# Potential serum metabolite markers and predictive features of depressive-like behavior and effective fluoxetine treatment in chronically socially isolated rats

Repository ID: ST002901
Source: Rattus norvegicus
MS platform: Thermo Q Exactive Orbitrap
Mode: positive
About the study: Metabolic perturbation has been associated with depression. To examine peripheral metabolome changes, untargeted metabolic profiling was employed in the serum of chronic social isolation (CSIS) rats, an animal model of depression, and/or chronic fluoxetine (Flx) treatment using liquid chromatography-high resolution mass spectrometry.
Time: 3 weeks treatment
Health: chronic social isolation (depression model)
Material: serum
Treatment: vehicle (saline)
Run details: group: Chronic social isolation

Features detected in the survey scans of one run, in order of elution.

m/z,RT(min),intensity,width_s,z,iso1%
113.0837,19.69,4.9e5,20,1,4
102.0548,19.69,2.7e5,82,-,-
285.0875,19.69,2.3e5,16,-,-
217.0330,19.69,1.2e5,20,-,-
287.0857,19.69,9.7e4,13,-,-
112.0805,19.69,7.9e4,16,-,-
112.0760,19.69,7.7e4,10,-,-
95.0572,19.69,3.7e4,26,-,-
174.0082,19.69,3.6e4,16,-,-
152.0996,19.69,2.3e4,40,-,-
172.1329,19.69,2.1e4,457,-,-
83.0451,19.69,2.0e4,106,-,-
74.0600,19.74,4.4e5,30,-,-
60.0446,19.74,2.6e5,36,-,-
215.0348,19.74,2.4e5,23,-,-
136.0867,19.74,2.2e5,16,-,-
124.0392,19.74,2.1e5,540,-,-
134.0686,19.74,8.3e4,16,-,-
68.0495,19.74,6.3e4,20,-,-
230.2111,19.74,3.8e4,371,-,-
150.1275,19.74,2.2e4,66,-,-
188.1754,19.80,1.6e6,16,1,8
118.0861,19.80,1.5e6,129,-,-
132.1017,19.80,9.1e5,23,-,-
130.1588,19.80,6.1e5,13,-,-
60.0559,19.80,2.7e5,20,-,-
72.0808,19.80,2.6e5,20,-,-
83.0689,19.80,8.1e4,49,-,-
112.1119,19.80,7.2e4,122,-,-
83.0519,19.80,6.7e4,36,-,-
151.0864,19.80,2.7e4,215,-,-
164.1068,19.80,2.3e4,132,-,-
119.0602,19.85,2.4e4,96,-,-
159.1490,20.02,2.3e5,16,-,-
125.9858,20.07,6.7e5,36,1,3
114.0661,20.07,4.9e5,43,-,-
102.0337,20.07,3.6e5,36,-,-
122.5470,20.07,3.6e5,33,-,-
141.1132,20.07,2.5e5,46,-,-
171.0054,20.07,2.2e5,30,-,-
140.0014,20.07,1.9e5,36,-,-
227.0335,20.07,1.8e5,36,1,8
97.9911,20.07,1.7e5,36,-,-
186.0071,20.07,8.2e4,40,-,-
158.0962,20.07,7.6e4,506,-,-
167.0069,20.07,7.4e4,26,-,-
167.0052,20.07,5.8e4,36,-,-
212.0319,20.07,5.4e4,36,-,-
143.9966,20.07,4.6e4,30,-,-
102.5353,20.07,4.5e4,33,-,-
200.0227,20.07,4.2e4,26,-,-
200.0339,20.07,2.9e4,49,-,-
81.5202,20.07,2.3e4,43,-,-
139.0177,20.13,1.5e6,40,1,5
84.0573,20.13,4.3e5,152,-,-
222.0546,20.13,2.8e5,36,1,8
180.0442,20.13,2.0e5,36,-,-
296.9700,20.13,1.5e5,26,-,-
186.0183,20.13,1.4e5,49,-,-
174.1598,20.13,1.2e5,23,-,-
213.0179,20.13,1.1e5,40,-,-
168.0100,20.13,7.3e4,40,-,-
255.9435,20.13,6.8e4,26,-,-
84.9592,20.13,5.9e4,36,-,-
312.9423,20.13,5.2e4,40,-,-
123.0488,20.13,4.7e4,40,-,-
299.9697,20.13,4.6e4,26,-,-
310.9856,20.13,4.5e4,26,-,-
241.0492,20.13,4.0e4,33,-,-
239.0967,20.13,3.5e4,106,-,-
125.9816,20.13,3.4e4,33,-,-
184.0027,20.13,3.1e4,66,-,-
111.0391,20.13,2.9e4,33,-,-
323.9308,20.13,2.6e4,20,-,-
138.0660,20.13,2.2e4,185,-,-
269.9592,20.13,2.1e4,30,-,-
163.1326,20.13,2.1e4,321,-,-
185.0236,20.18,8.5e4,40,-,-
167.0200,20.18,6.4e4,30,-,-
340.9963,20.18,5.2e4,30,-,-
225.0290,20.18,4.8e4,53,-,-
142.0973,20.18,4.6e4,13,-,-
227.0447,20.18,3.6e4,43,-,-
237.9995,20.18,2.8e4,49,-,-
326.9303,20.18,2.8e4,26,-,-
370.9565,20.18,2.6e4,46,-,-
98.9748,20.18,2.1e4,33,-,-
112.0392,20.18,2.0e4,242,-,-
130.1225,20.18,2.0e4,146,-,-
132.1017,20.24,8.5e5,53,-,-
90.0548,20.24,7.7e5,63,-,-
130.1589,20.24,6.2e5,23,-,-
193.9734,20.24,1.7e5,43,-,-
167.0188,20.24,3.6e4,43,-,-
154.0047,20.24,3.3e4,36,-,-
143.0107,20.24,3.0e4,30,-,-
157.1334,20.24,2.8e4,33,-,-
182.0252,20.24,2.1e4,26,-,-
167.0229,20.24,2.0e4,36,-,-
220.9342,20.29,5.0e4,79,-,-
128.0618,20.29,2.3e4,122,-,-
103.1228,20.35,6.7e5,13,1,5
83.0404,20.40,4.2e4,26,-,-
170.1285,20.40,3.0e4,334,-,-
114.0662,20.51,4.5e5,23,-,-
114.0912,20.51,2.8e5,489,-,-
102.0548,20.51,2.6e5,93,1,6
189.0730,20.51,6.6e4,89,-,-
228.2319,20.51,4.9e4,510,-,-
83.0746,20.51,2.6e4,59,-,-
288.9211,20.51,2.5e4,73,-,-
332.9474,20.51,2.1e4,83,-,-
61.0286,20.57,2.1e5,159,-,-
83.0808,20.57,3.9e4,30,-,-
240.1008,20.68,2.7e4,40,-,-
136.0480,20.68,2.3e4,79,-,-
89.0708,20.73,7.2e4,530,-,-
274.1391,20.73,5.8e4,30,-,-
394.2997,20.73,2.1e4,66,-,-
74.0600,20.79,4.5e5,156,-,-
83.0653,20.79,8.8e4,17,-,-
79.9897,20.79,5.1e4,79,-,-
188.1755,20.79,3.2e4,20,-,-
286.2369,20.79,2.1e4,169,-,-
160.1806,20.90,7.0e4,228,-,-
234.1805,20.90,2.6e4,13,-,-
152.1068,20.90,2.3e4,308,-,-
104.1068,20.95,1.7e6,92,-,-
141.1132,20.95,2.7e5,30,-,-
218.1608,20.95,4.9e4,17,-,-
264.9601,20.95,2.5e4,125,-,-
72.0444,20.95,2.5e4,344,-,-
82.9448,20.95,2.3e4,113,-,-
165.0465,20.95,2.0e4,99,-,-
104.1069,21.12,1.6e6,17,-,-
232.1117,21.17,5.1e4,523,-,-
177.0463,21.17,2.1e4,73,-,-
123.0551,21.23,6.9e5,212,-,-
181.0589,21.23,6.5e4,417,-,-
226.1644,21.23,3.0e4,115,-,-
222.1486,21.23,2.6e4,50,-,-
202.1223,21.23,2.5e4,377,-,-
149.0708,21.23,2.0e4,142,-,-
131.1622,21.28,6.9e4,610,-,-
77.0700,21.28,3.7e4,649,-,-
165.0099,21.28,2.5e4,186,-,-
238.0820,21.28,2.1e4,56,-,-
83.0515,21.34,5.8e4,13,-,-
104.1068,21.45,1.4e6,20,-,-
70.0651,21.50,1.2e5,30,-,-
355.1538,21.56,1.0e5,30,-,-
132.1017,21.61,7.1e5,36,-,-
90.0548,21.61,5.8e5,40,-,-
135.0026,21.61,9.8e4,136,-,-
141.1132,21.67,2.8e5,53,-,-
70.0651,21.67,1.3e5,296,-,-
270.9770,21.72,2.3e4,83,-,-
123.0912,21.72,2.2e4,23,-,-
72.0809,21.78,4.1e5,30,-,-
80.9479,21.84,6.9e4,119,-,-
107.9667,21.89,4.1e4,70,-,-
118.0861,21.95,1.3e6,23,-,-
123.0551,21.95,7.3e5,23,-,-
153.1020,21.95,2.0e4,56,-,-
174.1347,22.11,4.6e5,17,1,6
84.0573,22.11,3.8e5,13,-,-
157.1082,22.11,2.2e4,17,-,-
64.0159,22.17,7.8e5,56,-,-
83.0685,22.17,7.8e4,23,-,-
221.0917,22.17,2.2e4,249,-,-
138.0660,22.17,2.1e4,166,-,-
131.5333,22.28,8.5e4,26,-,-
111.0201,22.28,5.9e4,23,-,-
132.5310,22.28,4.3e4,13,-,-
98.9607,22.28,3.4e4,23,-,-
242.1023,22.28,2.3e4,298,-,-
112.0178,22.28,2.3e4,13,-,-
139.9877,22.34,1.3e6,23,1,4
84.0806,22.34,1.0e6,205,-,-
184.9853,22.34,9.3e5,23,1,6
199.0009,22.34,8.8e5,20,1,5
181.0142,22.34,7.6e5,23,1,6
90.0548,22.34,5.2e5,59,-,-
226.0117,22.34,5.0e5,20,1,8
114.0661,22.34,3.9e5,36,-,-
114.0912,22.34,3.4e5,99,-,-
141.1132,22.34,3.1e5,40,-,-
102.0548,22.34,2.9e5,40,-,-
61.0286,22.34,2.3e5,30,-,-
320.2173,22.34,1.7e5,20,1,15
182.0219,22.34,9.2e4,20,-,-
140.9954,22.34,6.7e4,23,-,-
143.9807,22.34,6.0e4,26,-,-
83.0513,22.34,5.9e4,26,-,-
202.9939,22.34,4.4e4,30,-,-
188.9783,22.34,4.3e4,23,-,-
91.0946,22.34,3.9e4,708,-,-
184.0174,22.34,3.8e4,20,-,-
143.9583,22.34,3.4e4,26,-,-
156.9905,22.34,3.1e4,26,-,-
123.0913,22.34,3.0e4,36,-,-
157.9739,22.34,3.0e4,20,-,-
211.9458,22.34,2.7e4,13,-,-
215.9831,22.34,2.5e4,30,-,-
238.1150,22.34,2.5e4,324,-,-
230.0046,22.34,2.2e4,17,-,-
142.9909,22.34,2.2e4,17,-,-
125.9721,22.34,2.1e4,17,-,-
190.9780,22.34,2.0e4,17,-,-
142.9834,22.34,2.0e4,23,-,-
193.1431,22.34,2.0e4,20,-,-
304.1745,22.34,2.0e4,86,-,-
406.3281,22.34,2.0e4,76,-,-
132.1017,22.50,6.0e5,23,-,-
165.1119,22.50,2.3e4,93,-,-
74.0942,22.50,2.0e4,73,-,-
368.4241,22.50,2.0e4,156,-,-
104.1068,22.56,1.8e6,66,-,-
130.1590,22.56,5.3e5,20,-,-
87.0915,22.56,3.1e5,17,-,-
251.1594,22.67,3.8e4,33,-,-
110.0198,22.72,1.2e5,13,-,-
185.9831,22.72,5.0e4,23,-,-
199.9987,22.72,3.8e4,20,-,-
140.9854,22.72,3.4e4,17,-,-
64.0159,22.83,7.1e5,17,-,-
84.0573,22.83,4.3e5,50,-,-
79.0290,22.83,2.0e5,119,-,-
67.0417,22.83,1.5e5,268,-,-
101.0611,22.83,2.3e4,162,-,-
238.0267,22.89,1.9e5,26,-,-
287.8879,22.89,4.0e4,26,-,-
312.9421,22.89,3.9e4,30,-,-
110.5216,22.89,3.8e4,26,-,-
194.0372,22.89,3.5e4,33,-,-
215.9795,22.89,3.4e4,26,-,-
139.9626,22.89,3.3e4,20,-,-
243.0170,22.89,3.1e4,30,-,-
198.0320,22.89,2.9e4,33,-,-
140.1067,22.89,2.8e4,56,-,-
96.9602,22.89,2.7e4,23,-,-
171.9926,22.89,2.6e4,20,-,-
372.9405,22.89,2.6e4,30,-,-
215.0109,22.89,2.4e4,23,-,-
224.0112,22.94,1.2e6,30,1,7
195.0051,22.94,2.8e5,30,1,7
141.1132,22.94,2.6e5,26,-,-
328.9144,22.94,1.9e5,23,1,14
179.0137,22.94,7.3e4,30,-,-
139.9984,22.94,6.3e4,26,-,-
222.0159,22.94,6.3e4,33,-,-
216.0062,22.94,5.3e4,33,-,-
129.9583,22.94,4.7e4,23,-,-
158.1538,22.94,3.8e4,483,-,-
183.9816,22.94,3.5e4,33,-,-
402.9009,22.94,3.4e4,26,-,-
196.9911,22.94,3.3e4,23,-,-
249.1050,22.94,3.3e4,136,-,-
355.8752,22.94,3.2e4,23,-,-
151.0154,22.94,2.9e4,26,-,-
155.9693,22.94,2.9e4,26,-,-
178.0261,22.94,2.8e4,26,-,-
199.9748,22.94,2.5e4,20,-,-
250.9718,22.94,2.4e4,33,-,-
153.9784,22.94,2.2e4,23,-,-
104.1068,23.00,1.8e6,33,-,-
138.9950,23.00,1.6e6,30,1,1
144.9820,23.00,1.3e6,391,1,4
196.0164,23.00,7.5e5,30,1,5
180.9894,23.00,5.2e5,30,1,6
180.0215,23.00,4.9e5,30,1,4
110.0198,23.00,4.8e5,26,-,-
141.9579,23.00,4.3e5,30,-,-
153.0106,23.00,4.2e5,26,1,4
169.9770,23.00,3.9e5,30,-,-
114.0660,23.00,3.5e5,23,-,-
155.9735,23.00,3.1e5,30,-,-
157.0056,23.00,2.6e5,30,-,-
152.9946,23.00,2.4e5,23,-,-
194.1173,23.00,2.3e5,877,-,-
128.9505,23.00,2.2e5,23,-,-
113.9632,23.00,2.2e5,30,-,-
137.9871,23.00,2.2e5,23,-,-
201.9905,23.00,1.5e5,40,-,-
111.9842,23.00,1.3e5,23,-,-
209.9456,23.00,1.3e5,43,-,-
136.9997,23.00,1.2e5,23,-,-
213.9825,23.00,9.9e4,33,-,-
97.9681,23.00,9.9e4,26,-,-
183.9851,23.00,9.4e4,30,-,-
342.9301,23.00,9.1e4,23,-,-
172.9559,23.00,8.1e4,30,-,-
155.9903,23.00,6.8e4,26,-,-
83.0682,23.00,5.8e4,26,-,-
331.9141,23.00,5.2e4,30,-,-
83.0805,23.00,3.8e4,73,-,-
194.0211,23.00,3.7e4,33,-,-
130.5331,23.00,3.5e4,33,-,-
301.9034,23.00,3.1e4,20,-,-
89.5065,23.00,2.8e4,23,-,-
318.8857,23.00,2.7e4,30,-,-
124.0824,23.00,2.5e4,66,-,-
185.0004,23.00,2.4e4,26,-,-
105.9533,23.00,2.2e4,36,-,-
167.9817,23.00,2.1e4,40,-,-
130.1588,23.05,6.8e5,79,-,-
132.1016,23.05,5.8e5,20,-,-
212.1488,23.05,8.6e4,705,-,-
158.0962,23.05,7.2e4,335,-,-
124.0585,23.05,5.5e4,483,-,-
172.1522,23.05,4.9e4,341,-,-
139.9954,23.05,4.0e4,23,-,-
126.0184,23.05,3.3e4,397,-,-
180.0653,23.05,2.9e4,86,-,-
141.9534,23.05,2.6e4,23,-,-
174.9531,23.05,2.1e4,40,-,-
64.0159,23.11,8.9e5,53,-,-
84.0573,23.11,4.1e5,63,-,-
74.0599,23.11,3.9e5,40,-,-
60.0446,23.11,3.1e5,208,1,4
102.0548,23.11,2.9e5,106,-,-
75.0916,23.11,1.5e5,26,-,-
371.3146,23.11,5.9e4,334,-,-
109.0222,23.11,2.8e4,33,-,-
165.1118,23.11,2.6e4,23,-,-
128.0618,23.11,2.3e4,182,-,-
234.9272,23.16,2.6e4,76,-,-
75.0921,23.22,1.2e5,26,-,-
172.0577,23.33,2.1e4,89,-,-
83.0681,23.38,7.7e4,16,-,-
83.0513,23.38,6.9e4,16,-,-
88.0756,23.44,1.3e6,374,-,-
123.0551,23.44,7.7e5,172,-,-
90.0548,23.44,4.5e5,23,-,-
114.0660,23.44,3.6e5,26,1,5
195.1225,23.44,3.5e5,540,-,-
60.0558,23.44,3.3e5,106,-,-
173.0782,23.44,3.1e5,490,-,-
114.0912,23.44,3.0e5,40,-,-
151.0963,23.44,2.4e5,540,-,-
61.0286,23.44,2.0e5,33,-,-
96.0442,23.44,1.9e5,584,-,-
393.2967,23.44,9.9e4,219,-,-
189.0730,23.44,6.5e4,146,-,-
251.1851,23.44,5.0e4,491,-,-
413.2652,23.44,4.9e4,209,-,-
256.1750,23.44,2.9e4,162,-,-
257.3027,23.44,2.5e4,341,-,-
89.0595,23.44,2.3e4,252,-,-
166.1224,23.44,2.2e4,238,-,-
113.0595,23.44,2.1e4,334,-,-
276.1952,23.44,2.1e4,268,-,-
118.0861,23.49,1.2e6,53,-,-
216.9224,23.55,2.5e4,106,-,-
104.1068,23.71,1.7e6,26,-,-
100.0788,23.71,3.0e4,80,-,-
81.0476,23.77,3.3e4,23,-,-
286.2369,23.77,2.0e4,109,-,-
83.0519,23.93,6.0e4,89,-,-
196.1257,23.93,3.2e4,314,-,-
193.9733,23.93,2.0e4,116,-,-
83.0577,23.99,3.6e5,73,-,-
114.0661,23.99,3.2e5,30,1,4
61.0286,23.99,2.0e5,63,-,-
97.0395,23.99,7.4e4,560,-,-
240.1056,23.99,6.1e4,56,-,-
391.2834,23.99,5.6e4,473,-,-
250.1771,23.99,5.2e4,116,-,-
209.1380,23.99,5.0e4,219,-,-
388.3411,23.99,3.6e4,109,-,-
236.1639,23.99,2.0e4,159,-,-
269.2104,24.04,2.4e4,337,-,-
74.0965,24.10,1.7e6,13,-,-
83.0813,24.10,2.5e4,33,-,-
206.9915,24.21,4.8e4,40,-,-
104.1068,24.27,1.7e6,43,-,-
190.9791,24.27,2.9e5,30,1,6
194.9748,24.27,1.0e5,33,-,-
204.9947,24.27,9.3e4,30,-,-
208.9904,24.27,3.0e4,30,-,-
225.1957,24.27,2.6e4,514,-,-
132.1017,24.32,5.3e5,36,-,-
90.0548,24.32,4.2e5,50,-,-
84.0573,24.32,4.0e5,20,-,-
72.0807,24.32,1.8e5,30,-,-
74.0600,24.38,4.0e5,60,-,-
141.1132,24.38,2.6e5,36,-,-
123.0914,24.38,2.9e4,50,-,-
195.9932,24.38,2.7e4,229,-,-
100.0792,24.38,2.7e4,23,-,-
64.0159,24.43,8.2e5,63,-,-
105.0422,24.43,8.0e5,139,-,-
83.0805,24.49,3.5e4,30,-,-
105.0422,24.54,7.9e5,13,-,-
135.0026,24.54,9.5e4,210,-,-
82.0480,24.60,2.1e5,20,-,-
141.9579,24.60,5.7e4,200,-,-
84.0573,24.65,4.4e5,26,-,-
88.0392,24.65,3.0e5,169,-,-
114.0912,24.65,2.8e5,20,1,9
